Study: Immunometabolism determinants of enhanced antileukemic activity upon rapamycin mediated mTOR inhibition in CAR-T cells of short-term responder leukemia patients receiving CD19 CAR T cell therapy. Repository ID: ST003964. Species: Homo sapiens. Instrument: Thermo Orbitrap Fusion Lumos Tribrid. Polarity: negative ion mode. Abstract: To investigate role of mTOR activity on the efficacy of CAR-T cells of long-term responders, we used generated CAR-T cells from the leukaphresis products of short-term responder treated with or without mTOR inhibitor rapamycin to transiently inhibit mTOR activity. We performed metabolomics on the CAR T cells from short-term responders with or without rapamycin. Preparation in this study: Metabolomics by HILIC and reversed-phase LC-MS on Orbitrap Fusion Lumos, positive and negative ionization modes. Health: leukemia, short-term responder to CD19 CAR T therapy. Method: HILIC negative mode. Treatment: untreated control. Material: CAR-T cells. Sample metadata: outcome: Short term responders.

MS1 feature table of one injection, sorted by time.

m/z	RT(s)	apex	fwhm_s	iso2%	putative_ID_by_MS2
158.939	405	4.9e6	4	-
155.002	405	1.6e6	5	-
158.939	408	4.7e6	15	-
141.017	408	1.9e6	7	-
94.981	409	7.1e5	244	-	CH3O3S-
141.017	413	1.9e6	5	-
87.009	414	3.0e6	3	-	C3H3O3-
141.017	418	1.9e6	10	-
179.038	421	6.4e5	125	-	C6H11O4S-
119.017	424	1.3e6	129	-
112.986	429	7.2e6	4	-
158.939	429	2.6e6	43	-
155.002	431	1.4e6	4	-
87.009	432	3.3e6	23	-	C3H3O3-
159.030	433	6.5e5	51	-
155.002	434	1.3e6	39	-
117.019	435	8.6e5	52	-
291.989	435	5.6e5	25	-
99.009	437	7.3e5	53	-	C4H3O3-
240.970	438	7.5e5	23	-
234.976	442	9.8e5	32	-
217.003	445	1.8e6	44	2
146.966	452	5.2e5	45	-
112.986	453	5.6e6	7	-	C2F3O2-
157.037	459	1.5e6	7	-	C4H5N4O3-
112.986	461	5.2e6	3	-	C2F3O2-
141.017	464	1.2e6	5	-
141.017	481	9.0e5	4	-
761.582	483	1.5e6	4	13
124.991	495	2.0e6	9	5
141.017	501	1.0e6	27	-
172.958	503	5.3e5	22	-
116.929	506	2.3e6	12	-
158.939	508	1.5e6	34	-
158.939	511	1.9e6	10	-
152.002	511	5.9e5	5	-	C3H6NO4S-
197.808	513	1.6e6	3	44
195.811	513	1.3e6	3	-
263.950	513	9.7e5	3	31
134.895	514	1.2e7	4	-
267.073	514	1.0e7	4	1
136.892	514	3.9e6	2	-
303.050	514	2.2e6	2	30
135.895	514	1.3e6	3	30
92.928	514	8.8e5	3	-
153.869	514	7.2e5	3	-
132.900	514	6.5e5	3	-
94.925	514	5.8e5	3	-
170.833	514	5.3e5	3	-
255.822	515	1.1e6	4	-
257.819	515	1.0e6	4	-
70.946	521	5.9e5	14	-
158.910	521	5.6e5	6	-
158.939	524	1.4e6	5	-
156.912	524	8.6e5	8	-
158.910	524	6.5e5	28	20
136.892	527	4.7e6	6	-
156.912	527	8.6e5	12	-
197.808	527	2.3e6	9	-
153.869	527	1.2e6	9	-
199.805	527	1.1e6	9	-
155.866	527	7.7e5	10	-
135.895	529	1.5e6	8	-
134.895	529	1.3e7	6	1
92.928	529	1.3e6	8	-
94.925	529	8.9e5	8	-
132.900	529	6.8e5	9	-
194.906	531	7.1e5	6	-
263.950	531	7.1e5	11	-
136.892	532	3.7e6	3	-
257.819	532	1.1e6	11	-
255.822	532	1.0e6	11	-
195.811	532	1.9e6	9	-
141.017	536	6.0e5	14	-
158.939	538	1.2e6	16	-
136.892	538	1.1e6	5	-
156.912	541	6.2e5	2	-
116.929	543	3.6e6	25	-
131.035	549	6.2e5	4	-	C5H7O4-
116.929	550	3.1e6	4	-
215.033	550	1.5e6	9	34
103.004	552	2.0e6	5	1	C3H3O4-
116.929	554	2.9e6	3	-
89.024	557	2.1e6	7	-	C3H5O3-
158.939	558	1.3e6	39	-
171.066	559	6.4e5	4	-
89.024	561	2.3e6	3	-	C3H5O3-
119.017	564	7.1e5	29	-
89.024	564	2.4e6	14	-	C3H5O3-
208.935	564	1.4e6	51	-
210.931	567	7.6e5	47	-
232.925	567	8.5e5	25	-
286.912	567	8.3e5	40	-
155.002	567	5.4e5	32	-
141.017	571	2.0e6	23	-
148.049	576	1.1e6	3	-
134.895	576	8.2e5	9	-
223.034	577	5.7e5	10	32
194.906	577	8.2e5	30	-
288.996	577	6.1e5	13	-
165.075	578	3.7e7	8	-
148.049	578	1.2e6	5	-
353.139	578	1.0e6	8	2
164.072	578	5.9e5	8	-
287.994	579	4.5e6	12	-
119.035	579	8.2e5	45	-
112.986	580	3.1e6	42	-	C2F3O2-
247.078	580	1.9e6	11	-
119.035	588	6.4e5	26	-
267.066	589	1.9e6	7	4	C8H15N2O6S-
172.958	589	1.2e6	13	-
217.003	589	8.3e5	14	-
146.966	589	6.5e5	19	-
338.929	594	5.7e5	5	23
156.991	595	7.9e7	5	8
142.975	595	4.9e6	5	8
352.945	595	4.7e6	4	21
254.968	595	2.3e6	4	14
450.922	595	2.1e6	5	28
548.899	595	6.8e5	6	42
112.986	602	2.8e6	10	-	C2F3O2-
141.017	605	2.7e6	12	-
89.025	607	9.4e5	3	-	C3H5O3-
141.017	608	2.6e6	3	-
146.966	608	7.0e5	25	-
116.929	608	1.8e6	10	-
89.025	611	9.4e5	4	-	C3H5O3-
98.972	611	7.1e5	5	-
116.929	614	1.7e6	15	-
155.002	617	5.1e5	7	-
251.071	617	1.9e6	13	4	C8H15N2O5S-
232.925	617	6.5e5	22	-
172.958	618	1.7e6	25	-
217.003	621	1.0e6	26	-
98.972	621	7.7e5	15	-
75.009	621	5.3e5	2	-
124.122	623	2.3e6	2	-
215.033	624	1.2e6	7	31
287.994	624	3.5e6	3	2
112.986	624	2.8e6	16	-	C2F3O2-
242.052	624	7.3e5	5	-	C6H12NO9-
75.009	624	5.9e5	5	-
187.098	624	5.2e5	3	-
119.035	625	9.1e5	16	-
304.185	625	8.8e5	3	-
124.122	626	1.4e7	4	1
119.017	626	1.6e6	6	3
271.233	626	7.9e5	2	-
221.031	626	7.1e5	3	-
206.125	626	6.1e6	3	-
370.131	626	1.3e6	3	-
288.128	626	1.2e6	4	-
452.135	626	1.1e6	3	-
534.138	626	6.8e5	3	-
179.056	627	1.1e6	5	-
127.001	629	1.5e7	6	1
305.023	629	1.5e8	5	2
387.026	629	1.1e8	4	2
469.029	629	5.5e7	4	3
551.032	629	3.0e7	4	3
633.036	629	1.5e7	4	5
715.039	629	8.1e6	4	4
291.007	629	6.7e6	5	2
373.011	629	5.2e6	5	2
455.014	629	2.7e6	5	-
209.004	629	2.5e6	5	-
797.042	629	2.0e6	4	7
537.017	629	1.7e6	5	-
619.021	629	8.9e5	5	-
141.017	630	5.4e8	6	1
223.020	630	8.5e7	5	1
124.002	630	9.2e5	4	-
172.958	631	6.7e5	7	-
141.029	632	6.4e5	7	-
206.010	634	4.1e6	4	5
221.031	634	2.4e6	6	-
119.017	634	1.9e6	8	-
179.038	634	1.2e6	13	3	C6H11O4S-
370.017	634	1.1e6	4	2
452.020	634	8.9e5	4	-
288.014	634	8.9e5	4	-
534.023	634	5.5e5	4	-
124.007	634	2.9e7	4	5	C2H7NO3S [M-H]-
271.004	634	1.8e6	3	8
79.957	634	1.7e6	4	-
208.985	635	9.3e5	4	4
87.009	637	5.9e5	9	-	C3H3O3-
196.994	638	6.0e5	10	-
143.991	639	5.3e5	8	-
172.958	640	8.6e5	6	-
146.966	640	8.3e5	4	-
128.035	641	2.6e6	5	-	C5H6NO3-
307.033	641	8.2e5	3	-
102.028	642	2.3e6	2	-
121.046	642	9.6e5	2	-
272.069	642	5.2e5	4	-
77.055	643	1.4e7	3	-
121.044	644	1.5e8	4	1
265.078	644	8.2e6	5	2
309.042	644	3.3e6	5	2
120.039	644	2.9e6	5	-
102.028	644	2.7e6	4	1
287.060	644	2.2e6	5	2
453.076	644	8.7e5	5	4
117.020	644	8.4e5	4	-	C4H5O4-
409.112	644	7.1e5	4	4
77.055	644	1.2e7	4	-
203.048	644	9.3e5	7	-
206.022	645	1.1e6	6	2
225.029	646	1.4e6	5	-
307.033	646	8.2e5	7	-
239.071	647	8.3e5	3	4	C7H15N2O5S-
232.925	648	5.2e5	4	-
223.020	648	1.2e6	6	-
305.023	648	1.2e6	4	-
146.966	648	1.1e6	4	-
172.958	648	1.0e6	4	-
387.026	648	6.7e5	4	-
119.017	648	6.0e5	6	-
127.001	649	1.1e6	6	-
89.024	649	6.4e5	9	-	C3H5O3-
266.082	649	6.4e5	9	-	C8H16N3O5S-
77.055	650	2.1e6	2	-
309.042	650	6.0e5	3	-
265.078	651	2.6e6	3	-
102.028	651	1.3e6	4	-
339.068	651	1.0e6	2	-
206.022	651	8.7e5	4	2
121.044	651	7.1e7	4	1
77.055	651	6.7e6	4	1
88.067	651	2.5e6	2	-
120.038	651	1.5e6	4	-
317.086	651	1.2e6	4	-
295.104	652	2.2e6	4	2
151.071	653	1.3e8	4	1
173.053	653	7.5e6	4	-
106.078	653	6.6e6	4	-
150.068	653	5.8e6	4	-
369.095	653	5.3e6	4	-
347.113	653	5.1e6	4	1
88.067	653	5.0e6	4	-
325.131	653	4.5e6	3	-
86.051	653	1.6e6	4	-
543.155	653	9.8e5	4	-
565.137	653	6.9e5	4	-
236.049	653	6.4e5	4	-
320.030	654	6.7e5	8	-
255.056	654	1.3e6	6	-
433.133	655	9.6e5	3	-
127.001	655	7.0e5	9	-
411.152	656	1.3e6	5	4
117.019	656	3.5e6	8	-	C4H5O4-
119.035	656	1.0e6	7	-
73.030	656	9.6e5	9	-
161.046	657	5.2e5	5	-	C6H9O5-
389.170	657	5.2e5	4	-
237.091	657	1.8e8	5	4	C8H18N2O4S [M-H]-
497.172	657	6.9e6	5	8
475.190	657	3.3e6	4	7
287.994	657	2.7e6	9	-
79.957	657	5.3e5	5	-
145.051	658	9.7e5	4	-	C6H9O4-
119.035	659	1.1e6	7	-
319.094	660	3.7e6	7	3
411.057	660	1.1e6	3	15
322.069	660	1.2e6	4	4
401.098	660	6.8e5	5	-
112.986	661	3.3e6	53	-	C2F3O2-
182.989	662	1.1e6	200	-	C3HF6O2-
119.017	662	6.3e5	57	-
223.020	663	7.6e5	27	7
146.966	664	8.9e5	5	-
127.001	664	7.7e5	8	-
305.023	665	6.8e5	24	-
146.966	669	9.4e5	5	-
127.001	670	6.5e5	2	-
193.065	686	3.8e6	4	4
165.019	693	7.9e5	5	-	C8H5O4-
155.002	696	9.1e5	44	-
112.986	697	3.0e6	4	-	C2F3O2-
245.043	697	1.0e6	4	-	C6H14O8P-
172.036	697	8.8e5	4	-
155.002	704	9.4e5	13	-
98.972	704	5.3e5	47	-
256.961	706	6.2e5	46	-
196.994	708	7.8e5	79	-
154.947	708	6.1e5	39	-
145.062	709	6.5e6	2	-	C5H9N2O3-
242.080	710	3.2e6	4	1	C7H17NO6P-
316.117	710	3.2e6	4	2	C8H20NO6P [M+CH3COO]-
145.062	711	9.1e6	5	1	C5H9N2O3-
319.027	711	7.7e5	5	-
127.051	711	5.8e5	7	-	C5H7N2O2-
227.065	712	1.0e6	7	-
313.113	712	7.0e5	5	-
179.056	716	7.3e6	4	1	C6H11O6-
239.077	716	6.4e6	4	2	C8H15O8-
174.041	716	2.6e6	4	-
104.035	716	1.7e6	6	-	C3H6NO3-
215.033	717	2.0e6	4	33
155.002	719	9.0e5	12	-
131.046	721	1.8e6	4	2
154.947	721	5.6e5	12	-
214.049	722	4.3e6	4	1	C5H13NO6P-
155.002	723	9.5e5	2	-
234.976	724	7.1e5	51	-
85.004	725	7.5e5	3	-	C2HN2O2-
112.986	728	3.0e6	108	-	C2F3O2-
155.002	728	1.0e6	9	-
98.972	728	6.3e5	25	-
232.925	730	2.4e6	61	-
292.892	730	6.7e5	25	-
232.979	730	5.4e5	51	-
174.954	730	5.1e5	65	-
154.947	731	6.4e5	16	-
172.958	732	3.5e6	65	-
117.019	734	1.2e6	22	-	C4H5O4-
428.059	734	6.1e5	9	3
346.056	735	7.1e6	9	2
171.006	735	1.0e6	9	-	C3H8O6P-
116.929	736	5.5e5	58	-
208.935	737	9.1e5	25	-
101.024	737	5.4e5	9	-	C4H5O3-
155.002	737	1.0e6	5	-
78.959	739	5.7e5	13	-
323.029	740	2.1e6	8	2
155.002	740	9.7e5	4	-
147.049	743	2.2e6	2	-
168.028	743	8.0e5	6	-
138.971	743	8.1e5	9	-
315.081	744	3.0e6	3	2
337.063	744	1.4e6	3	2
359.045	744	6.5e5	4	-
146.046	744	4.4e7	5	-	C5H8NO4-
102.056	744	3.6e6	4	-
128.035	744	3.3e6	4	1	C5H6NO3-
266.005	745	1.3e6	5	2
287.987	745	5.8e5	4	-
96.970	746	4.6e6	2	-
78.959	746	2.4e6	2	-
111.009	746	7.3e5	7	-	C5H3O3-
244.023	746	1.4e6	3	-	C5H11NO8P-
78.959	747	7.0e6	2	-
229.012	747	1.1e6	7	-
155.002	750	5.9e5	3	-
96.970	751	2.4e7	5	-	H2O4P-
194.947	751	1.5e7	12	2
78.959	751	1.1e7	5	-
292.924	751	4.0e6	9	2
119.035	751	1.1e6	12	-
196.895	751	5.6e5	12	-
195.045	752	1.8e7	55	-
191.020	752	1.2e7	53	1	Citric acid, C6H8O7 [M-H]-
176.936	752	7.4e6	13	2
254.913	752	2.6e6	17	-
314.906	752	1.9e6	13	-
216.928	752	1.9e6	25	-
334.880	752	1.4e6	9	-
412.883	752	1.0e6	12	-
236.903	752	7.9e5	16	-
198.918	752	7.2e5	25	-
414.846	752	6.2e5	7	-
194.039	752	5.4e5	54	-
78.959	752	1.2e7	4	-
96.970	753	2.3e7	7	-	H2O4P-
155.002	754	6.1e5	5	-
111.009	755	7.7e5	48	-	C5H3O3-
336.888	755	6.2e5	26	-
132.030	756	1.4e6	12	-	C4H7NO4 [M-H]-
96.970	759	1.7e7	7	-	H2O4P-
362.051	759	8.6e5	6	2
155.002	759	5.9e5	7	-
78.959	761	6.2e6	2	-
558.065	761	5.5e5	4	5	C15H22N5O14P2-
78.959	762	7.2e6	7	-
154.975	764	1.1e6	6	-
96.970	765	1.2e7	7	-
333.059	765	1.3e6	4	2	C9H18O11P-
606.076	765	7.1e5	4	6
174.947	768	1.4e6	26	-
78.959	769	5.4e6	7	-
155.002	770	5.8e5	11	-
96.969	771	8.3e6	3	-
194.937	773	1.0e6	6	-
96.961	773	1.9e7	4	5
194.928	773	1.5e6	3	-
565.049	774	5.1e5	5	5	Uridine diphosphate glucose, C15H24N2O17P2 [M-H]-
96.969	776	6.3e6	3	-
78.959	777	3.3e6	10	-
354.062	777	7.2e5	4	4
96.969	777	7.0e6	4	-
155.002	777	5.7e5	3	-
96.970	780	6.7e6	11	-
96.960	780	4.9e6	8	-
78.959	783	3.0e6	3	-
96.970	790	5.3e6	5	-
96.970	791	5.1e6	2	-
133.014	795	1.0e6	32	-	Malic acid, C4H6O5 [M-H]-
96.970	798	4.6e6	15	-
78.959	798	2.1e6	13	-
